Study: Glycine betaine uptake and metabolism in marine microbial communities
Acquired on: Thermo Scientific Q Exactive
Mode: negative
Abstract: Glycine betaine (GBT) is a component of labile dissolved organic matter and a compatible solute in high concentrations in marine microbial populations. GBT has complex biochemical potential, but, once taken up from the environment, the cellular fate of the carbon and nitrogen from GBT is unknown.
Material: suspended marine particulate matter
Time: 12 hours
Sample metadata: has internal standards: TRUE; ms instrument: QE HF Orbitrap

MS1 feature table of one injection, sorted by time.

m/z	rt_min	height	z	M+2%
89.023	18.05	1.1e5	-	-
210.078	18.05	1.1e5	-	-
122.035	18.07	8.0e5	-	-
148.051	18.07	7.9e5	-	-
136.051	18.07	7.5e5	-	-
68.013	18.07	7.3e5	-	-
92.024	18.07	6.9e5	-	-
163.062	18.07	6.4e5	-	-
131.035	18.07	6.1e5	-	-
159.067	18.07	5.8e5	-	-
130.040	18.07	5.1e5	-	-
82.029	18.07	4.8e5	-	-
157.051	18.07	4.6e5	-	-
175.062	18.07	4.5e5	-	-
124.051	18.07	4.4e5	-	-
133.051	18.07	4.2e5	-	-
189.078	18.07	4.0e5	-	-
162.067	18.07	3.9e5	-	-
90.009	18.07	3.6e5	-	-
149.046	18.07	3.6e5	-	-
110.035	18.07	3.0e5	-	-
121.040	18.07	3.0e5	-	-
144.056	18.07	2.8e5	-	-
65.997	18.07	2.7e5	-	-
137.035	18.07	2.6e5	-	-
111.019	18.07	2.5e5	-	-
172.062	18.07	2.5e5	-	-
187.062	18.07	2.4e5	-	-
119.024	18.07	1.8e5	-	-
87.019	18.07	1.7e5	-	-
198.078	18.07	1.7e5	-	-
190.073	18.07	1.6e5	-	-
60.974	18.07	1.1e5	-	-
89.013	18.07	1.0e5	-	-
101.023	18.08	1.3e5	-	-
96.969	18.08	1.1e5	-	-
154.564	18.08	8.6e4	-	-
60.870	18.10	6.3e5	-	-
165.019	18.10	1.5e5	-	-
304.921	18.10	1.3e5	-	-
133.984	18.10	1.0e5	-	-
60.978	18.12	2.4e5	-	-
114.935	18.12	1.6e5	-	-
132.983	18.15	4.1e5	-	-
60.957	18.15	2.7e5	-	-
60.870	18.16	6.1e5	-	-
160.051	18.16	1.9e5	-	-
115.039	18.16	1.4e5	-	-
76.969	18.16	1.0e5	-	-
141.001	18.16	1.0e5	-	-
100.039	18.19	1.5e5	-	-
164.082	18.19	8.4e4	-	-
148.051	18.21	8.3e5	-	-
136.051	18.21	7.3e5	-	-
122.035	18.21	7.0e5	-	-
134.035	18.21	6.8e5	-	-
163.062	18.21	6.4e5	-	-
82.029	18.21	5.5e5	-	-
150.066	18.21	4.9e5	-	-
159.067	18.21	4.4e5	-	-
123.055	18.21	4.4e5	-	-
175.062	18.21	3.8e5	-	-
138.066	18.21	3.7e5	-	-
189.078	18.21	3.6e5	-	-
125.035	18.21	2.4e5	-	-
173.046	18.21	2.1e5	-	-
173.083	18.21	1.7e5	-	-
113.035	18.21	1.5e5	-	-
135.056	18.21	1.5e5	-	-
134.981	18.21	1.4e5	-	-
96.008	18.21	1.2e5	-	-
80.011	18.21	1.1e5	-	-
166.061	18.21	1.0e5	-	-
256.947	18.21	7.0e4	-	-
253.903	18.23	1.2e5	-	-
247.912	18.23	7.9e4	-	-
61.027	18.24	3.0e5	-	-
133.984	18.24	1.1e5	-	-
116.933	18.24	6.8e4	-	-
105.935	18.27	1.1e5	-	-
339.904	18.27	9.1e4	-	-
72.008	18.29	1.1e5	-	-
117.019	18.29	1.1e5	-	-
61.010	18.32	1.7e5	-	-
248.922	18.32	1.0e5	-	-
66.009	18.34	3.7e5	-	-
61.005	18.34	1.8e5	-	-
244.904	18.35	1.9e5	-	-
166.054	18.38	1.2e5	-	-
162.959	18.38	1.1e5	-	-
129.091	18.40	1.5e5	-	-
131.035	18.42	6.7e5	-	-
65.013	18.42	5.8e5	-	-
159.067	18.42	4.3e5	-	-
93.008	18.42	2.6e5	-	-
160.051	18.42	2.3e5	-	-
187.062	18.42	2.2e5	-	-
256.947	18.42	1.4e5	-	-
184.062	18.42	1.3e5	-	-
191.093	18.42	1.2e5	-	-
110.043	18.42	8.4e4	-	-
200.057	18.42	8.4e4	-	-
60.870	18.43	6.7e5	-	-
157.051	18.43	4.4e5	-	-
134.035	18.43	4.2e5	-	-
133.051	18.43	3.9e5	-	-
107.043	18.43	3.2e5	-	-
152.046	18.43	1.5e5	-	-
135.055	18.43	1.3e5	-	-
88.003	18.43	9.6e4	-	-
133.040	18.45	1.9e5	-	-
203.928	18.45	1.4e5	-	-
185.083	18.45	1.4e5	-	-
272.924	18.48	1.8e5	-	-
118.040	18.49	7.1e5	-	-
171.067	18.49	5.7e5	-	-
90.009	18.49	4.1e5	-	-
60.979	18.49	2.7e5	-	-
161.046	18.49	2.6e5	-	-
119.024	18.49	2.3e5	-	-
198.078	18.49	2.2e5	-	-
144.056	18.49	2.1e5	-	-
172.062	18.49	1.9e5	-	-
173.046	18.49	1.8e5	-	-
174.067	18.49	1.8e5	-	-
228.089	18.49	1.4e5	-	-
201.078	18.49	1.4e5	-	-
89.013	18.49	1.2e5	-	-
76.969	18.49	8.9e4	-	-
61.017	18.51	6.8e5	-	-
225.089	18.51	1.1e5	-	-
304.921	18.51	1.1e5	-	-
116.024	18.53	1.8e5	-	-
133.059	18.53	1.3e5	-	-
123.019	18.53	1.2e5	-	-
216.089	18.54	1.9e5	-	-
96.056	18.54	1.7e5	-	-
173.083	18.54	1.5e5	-	-
166.061	18.54	1.1e5	-	-
96.969	18.54	1.1e5	-	-
122.035	18.56	4.8e5	-	-
105.935	18.57	2.8e5	-	-
63.999	18.57	1.6e5	-	-
249.970	18.57	1.4e5	-	-
61.009	18.59	1.2e5	-	-
84.008	18.59	9.5e4	-	-
338.896	18.59	8.1e4	-	-
247.912	18.59	7.2e4	-	-
265.910	18.60	1.9e5	-	-
190.073	18.62	1.8e5	-	-
133.059	18.62	1.4e5	-	-
203.094	18.62	1.0e5	-	-
80.011	18.65	1.1e5	-	-
244.904	18.65	1.1e5	-	-
236.915	18.67	1.4e5	-	-
165.077	18.67	7.0e4	-	-
61.002	18.70	6.4e5	-	-
119.024	18.75	2.2e5	-	-
96.008	18.75	1.1e5	-	-
60.870	18.76	6.5e5	-	-
80.916	18.76	8.7e4	-	-
314.882	18.78	1.1e5	-	-
286.889	18.79	1.2e5	-	-
89.013	18.79	1.0e5	-	-
134.071	18.79	8.4e4	-	-
61.017	18.81	5.8e5	-	-
285.907	18.81	1.3e5	-	-
116.024	18.84	1.6e5	-	-
339.905	18.84	1.4e5	-	-
160.051	18.84	1.4e5	-	-
105.935	18.84	1.1e5	-	-
338.896	18.86	8.7e4	-	-
61.017	18.90	5.1e5	-	-
61.027	18.90	3.0e5	-	-
123.901	18.90	1.3e5	-	-
60.978	18.95	1.8e5	-	-
225.089	18.95	1.4e5	-	-
166.054	18.95	1.0e5	-	-
112.998	18.95	8.3e4	-	-
115.039	18.98	1.7e5	-	-
257.922	18.98	1.1e5	-	-
223.925	19.00	1.1e5	-	-
253.903	19.01	1.8e5	-	-
134.035	19.03	6.9e5	-	-
157.051	19.03	5.5e5	-	-
175.062	19.03	5.1e5	-	-
214.080	19.03	1.6e5	-	-
200.057	19.03	1.2e5	-	-
92.024	19.05	8.4e5	-	-
82.029	19.05	7.0e5	-	-
66.009	19.05	5.9e5	-	-
107.024	19.05	4.8e5	-	-
108.019	19.05	4.1e5	-	-
111.055	19.05	4.1e5	-	-
123.055	19.05	4.0e5	-	-
65.997	19.05	3.5e5	-	-
138.066	19.05	3.1e5	-	-
94.004	19.05	2.8e5	-	-
137.035	19.05	2.4e5	-	-
67.029	19.05	2.2e5	-	-
152.046	19.05	2.1e5	-	-
94.029	19.05	2.0e5	-	-
84.019	19.05	2.0e5	-	-
123.019	19.05	2.0e5	-	-
80.011	19.05	1.6e5	-	-
134.071	19.05	1.4e5	-	-
138.030	19.05	1.4e5	-	-
249.970	19.05	1.2e5	-	-
203.093	19.05	1.2e5	-	-
100.003	19.05	1.2e5	-	-
98.035	19.05	1.1e5	-	-
228.024	19.06	1.9e5	-	-
141.000	19.06	1.2e5	-	-
84.008	19.08	1.4e5	-	-
72.008	19.08	1.4e5	-	-
61.998	19.09	2.1e5	-	-
101.034	19.09	8.9e4	-	-
122.035	19.11	8.3e5	-	-
159.067	19.11	5.9e5	-	-
189.078	19.11	5.3e5	-	-
160.051	19.11	3.5e5	-	-
187.062	19.11	3.4e5	-	-
173.083	19.11	2.8e5	-	-
191.057	19.11	2.1e5	-	-
150.030	19.11	2.0e5	-	-
120.019	19.11	1.9e5	-	-
236.915	19.11	1.8e5	-	-
211.074	19.11	1.7e5	-	-
188.057	19.11	1.6e5	-	-
110.043	19.11	1.3e5	-	-
133.984	19.11	1.2e5	-	-
151.062	19.11	1.2e5	-	-
161.083	19.11	1.1e5	-	-
160.062	19.11	1.1e5	-	-
130.040	19.12	7.8e5	-	-
105.045	19.12	6.7e5	-	-
133.051	19.12	5.9e5	-	-
118.040	19.14	8.0e5	-	-
90.009	19.14	5.9e5	-	-
147.067	19.14	4.6e5	-	-
162.066	19.14	4.6e5	-	-
93.008	19.14	4.0e5	-	-
119.024	19.14	3.9e5	-	-
172.062	19.14	2.9e5	-	-
190.073	19.14	2.8e5	-	-
173.046	19.14	2.7e5	-	-
201.078	19.14	2.4e5	-	-
133.040	19.14	2.3e5	-	-
185.083	19.14	2.0e5	-	-
184.062	19.14	1.9e5	-	-
135.055	19.14	1.8e5	-	-
193.073	19.14	1.5e5	-	-
165.019	19.14	1.4e5	-	-
133.059	19.14	1.3e5	-	-
135.030	19.14	1.2e5	-	-
191.093	19.14	1.2e5	-	-
165.078	19.14	1.1e5	-	-
137.940	19.14	8.1e4	-	-
63.999	19.16	1.8e5	-	-
162.078	19.19	1.2e5	-	-
127.050	19.19	1.2e5	-	-
112.998	19.19	9.5e4	-	-
134.981	19.20	1.3e5	-	-
132.983	19.22	4.0e5	-	-
123.901	19.22	1.2e5	-	-
61.027	19.23	2.7e5	-	-
60.957	19.25	3.1e5	-	-
96.969	19.27	1.2e5	-	-
60.870	19.30	6.3e5	-	-
112.985	19.30	1.2e5	-	-
222.930	19.30	7.6e4	-	-
89.013	19.31	1.7e5	-	-
88.003	19.31	1.1e5	-	-
61.017	19.33	6.4e5	-	-
61.998	19.33	2.0e5	-	-
162.959	19.33	1.2e5	-	-
228.023	19.35	1.7e5	-	-
72.008	19.35	1.4e5	-	-
256.947	19.35	1.0e5	-	-
236.915	19.36	1.2e5	-	-
173.083	19.38	1.4e5	-	-
214.080	19.39	1.6e5	-	-
244.904	19.39	1.3e5	-	-
206.952	19.44	2.1e5	-	-
171.067	19.46	7.4e5	-	-
108.019	19.46	4.6e5	-	-
125.035	19.46	4.6e5	-	-
65.997	19.46	4.3e5	-	-
99.019	19.46	4.0e5	-	-
113.035	19.46	2.3e5	-	-
117.019	19.46	1.9e5	-	-
134.071	19.46	1.8e5	-	-
84.008	19.46	1.4e5	-	-
128.034	19.46	1.1e5	-	-
61.027	19.47	2.9e5	-	-
304.921	19.47	1.2e5	-	-
172.976	19.49	2.6e5	-	-
80.011	19.49	1.2e5	-	-
141.001	19.49	9.0e4	-	-
150.066	19.50	7.9e5	-	-
107.024	19.50	7.7e5	-	-
133.051	19.50	7.5e5	-	-
157.051	19.50	7.5e5	-	-
90.009	19.50	7.2e5	-	-
107.043	19.50	6.4e5	-	-
147.067	19.50	5.8e5	-	-
121.040	19.50	5.4e5	-	-
116.024	19.50	4.7e5	-	-
187.062	19.50	4.5e5	-	-
160.051	19.50	3.9e5	-	-
172.062	19.50	3.6e5	-	-
61.003	19.50	3.2e5	-	-
144.056	19.50	3.2e5	-	-
133.040	19.50	3.2e5	-	-
198.078	19.50	3.1e5	-	-
61.036	19.50	3.1e5	-	-
164.046	19.50	2.8e5	-	-
201.078	19.50	2.7e5	-	-
96.056	19.50	2.3e5	-	-
166.062	19.50	2.3e5	-	-
108.039	19.50	2.3e5	-	-
140.046	19.50	2.2e5	-	-
216.089	19.50	2.2e5	-	-
191.057	19.50	1.9e5	-	-
174.067	19.50	1.9e5	-	-
138.030	19.50	1.9e5	-	-
110.043	19.50	1.7e5	-	-
147.030	19.50	1.7e5	-	-
165.077	19.50	1.7e5	-	-
160.062	19.50	1.7e5	-	-
199.062	19.50	1.3e5	-	-
193.073	19.50	1.2e5	-	-
115.014	19.50	1.1e5	-	-
60.870	19.53	6.9e5	-	-
149.046	19.53	5.7e5	-	-
189.078	19.53	5.0e5	-	-
162.067	19.53	4.9e5	-	-
111.055	19.53	3.5e5	-	-
225.089	19.53	2.5e5	-	-
203.094	19.53	2.0e5	-	-
200.094	19.53	1.9e5	-	-
230.105	19.53	1.6e5	-	-
176.046	19.53	1.5e5	-	-
205.073	19.53	1.4e5	-	-
96.008	19.55	1.8e5	-	-
154.541	19.57	9.1e4	-	-
87.019	19.58	1.8e5	-	-
61.114	19.60	8.4e5	-	-
60.870	19.60	8.1e5	-	-
61.027	19.61	2.6e5	-	-
61.010	19.61	1.4e5	-	-
256.911	19.63	2.0e5	-	-
165.019	19.63	1.1e5	-	-
228.026	19.64	2.2e5	-	-
248.922	19.64	1.4e5	-	-
204.089	19.66	1.5e5	-	-
116.024	19.68	1.6e5	-	-
61.006	19.69	1.5e5	-	-
66.009	19.71	7.7e5	-	-
60.870	19.71	6.6e5	-	-
90.009	19.71	5.4e5	-	-
67.029	19.71	2.1e5	-	-
100.039	19.71	1.7e5	-	-
101.023	19.71	1.5e5	-	-
228.089	19.71	1.4e5	-	-
188.057	19.71	1.3e5	-	-
223.925	19.74	9.6e4	-	-
105.935	19.74	9.2e4	-	-
101.034	19.75	1.6e5	-	-
133.059	19.75	1.3e5	-	-
61.017	19.77	8.3e5	-	-
61.027	19.77	3.2e5	-	-
228.023	19.77	2.2e5	-	-
214.080	19.77	1.9e5	-	-
198.078	19.79	1.7e5	-	-
286.889	19.80	1.7e5	-	-
306.885	19.80	1.3e5	-	-
89.023	19.80	1.1e5	-	-
60.870	19.82	6.7e5	-	-
280.906	19.82	2.2e5	-	-
61.998	19.82	1.9e5	-	-
60.974	19.85	1.9e5	-	-
253.903	19.85	1.3e5	-	-
185.083	19.85	1.2e5	-	-
239.924	19.85	8.3e4	-	-
133.984	19.88	9.9e4	-	-
123.019	19.90	1.6e5	-	-
146.054	19.90	1.2e5	-	-
60.957	19.91	3.0e5	-	-
60.947	19.93	4.0e5	-	-
203.929	19.93	1.3e5	-	-
236.915	19.93	1.1e5	-	-
131.035	19.94	7.8e5	-	-
61.017	19.94	7.6e5	-	-
139.050	19.94	2.4e5	-	-
133.059	19.94	1.7e5	-	-
190.974	19.94	1.6e5	-	-
60.978	19.94	1.6e5	-	-
61.002	19.96	6.3e5	-	-
214.933	19.96	1.7e5	-	-
